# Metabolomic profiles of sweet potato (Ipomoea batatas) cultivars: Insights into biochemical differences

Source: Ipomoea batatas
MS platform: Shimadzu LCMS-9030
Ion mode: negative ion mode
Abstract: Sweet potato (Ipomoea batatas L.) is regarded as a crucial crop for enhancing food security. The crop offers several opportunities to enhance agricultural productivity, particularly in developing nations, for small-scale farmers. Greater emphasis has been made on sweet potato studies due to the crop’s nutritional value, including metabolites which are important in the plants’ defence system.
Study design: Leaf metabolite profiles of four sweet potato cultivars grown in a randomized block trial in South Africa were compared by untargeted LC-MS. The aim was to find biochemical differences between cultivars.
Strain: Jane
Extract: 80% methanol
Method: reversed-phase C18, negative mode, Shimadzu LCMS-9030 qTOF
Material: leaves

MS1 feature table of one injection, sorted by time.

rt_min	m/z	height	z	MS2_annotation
3.67	371.0780	5.5e3	1
3.68	531.1152	1.7e5	1	C25H23O13-
3.68	553.0972	6.4e3	1	C25H22NaO13-
3.68	347.1349	4.2e3	-
3.69	367.1037	3.7e4	1	C17H19O9-
3.69	371.0982	1.6e4	-
3.69	471.1514	4.5e3	-
3.69	676.1464	4.0e3	-
3.69	369.0830	5.7e3	1	C16H17O10-
3.70	998.2163	6.2e3	-
3.70	161.0816	7.5e3	-
3.70	385.1143	5.5e3	1
3.71	203.0923	4.8e3	1
3.71	820.1894	1.9e4	1
3.71	469.0818	9.8e3	-
3.71	337.0932	8.9e3	-
3.72	431.1926	5.4e3	1
3.72	595.0773	1.8e4	1	C25H23O15S-
3.72	514.1346	4.2e3	-
3.73	677.1737	6.5e3	1
3.73	429.1407	6.4e3	1
3.74	867.2009	2.0e4	1
3.74	395.1928	1.5e4	1
3.74	515.6258	9.1e3	-
3.74	487.1254	6.2e3	1
3.74	449.1095	6.1e3	1
3.74	545.1314	3.9e3	-
3.74	433.1068	7.9e3	1
3.74	514.1135	7.1e3	2
3.74	547.1470	7.0e3	1	C26H27O13-
3.74	563.2358	5.1e3	1
3.75	517.2332	4.2e3	-
3.75	808.2117	4.4e3	1
3.76	537.1027	6.1e3	1
3.76	693.1475	4.9e4	1	C34H29O16-
3.76	516.7739	4.2e3	-
3.77	515.7112	5.8e3	3
3.77	516.5868	4.0e3	-
3.77	515.9382	5.1e3	-
3.77	516.7176	4.0e3	-
3.78	515.6513	6.0e3	-
3.78	515.8852	4.6e3	-
3.78	515.1206	6.8e5	1	C25H23O12-
3.78	515.4136	6.4e3	2
3.78	515.7622	6.2e3	-
3.78	515.7327	5.7e3	-
3.78	518.1292	1.3e4	1
3.78	515.8112	6.9e3	2
3.78	516.2869	5.5e3	-
3.78	515.9660	4.9e3	-
3.78	515.8347	4.4e3	-
3.78	515.7835	4.3e3	-
3.79	515.3563	5.3e3	-
3.79	516.6149	4.1e3	-
3.79	515.3233	6.7e3	-
3.79	515.5695	5.1e3	-
3.79	516.6638	4.3e3	-
3.80	515.5355	5.5e3	-
3.80	516.2350	4.2e3	-
3.81	515.9949	4.1e3	-
3.82	353.0882	4.3e4	1
3.82	516.2616	5.2e3	-
3.82	191.0559	7.7e3	-
3.83	627.0497	1.1e4	1
3.83	557.0612	8.5e3	-	C22H21O15S-
3.84	897.1210	3.5e4	1
3.84	613.0933	1.2e4	-
3.84	887.2060	4.8e3	-
3.85	380.9925	9.4e3	1
3.85	807.2193	7.7e3	1
3.85	516.6366	4.8e3	-
3.86	822.2302	6.0e3	1
3.86	535.1103	4.8e3	1
3.86	515.4865	3.9e3	-
3.87	353.0035	5.8e3	-
3.87	371.0777	5.6e3	-	C19H15O8-
3.88	515.6826	4.2e3	-
3.88	601.1209	1.4e5	1
3.88	557.1308	3.4e4	-	C27H25O13-
3.89	395.0989	8.4e3	1
3.89	515.0047	4.6e3	-
3.90	558.1343	1.0e4	-
3.90	463.0888	5.2e3	1
3.91	777.1725	7.6e3	1
3.91	601.2694	4.5e3	-
3.91	921.2151	1.2e5	1
3.92	881.1262	5.2e4	1
3.92	967.1265	8.1e3	1
3.92	463.2554	4.6e3	1
3.92	304.9798	8.3e3	1	C10H9O7S2-
3.93	405.0866	2.1e5	1	C16H21O10S-
3.93	285.0403	4.3e3	-
3.94	530.1392	5.3e3	-
3.94	364.9977	5.9e4	1	C15H9O9S-
3.94	695.1588	9.9e3	1
3.95	593.1524	7.8e3	-
3.95	649.1575	2.2e4	1
3.95	529.1359	1.8e4	-
3.95	957.2733	6.0e3	1
3.95	549.1987	2.9e4	-	C27H33O12-
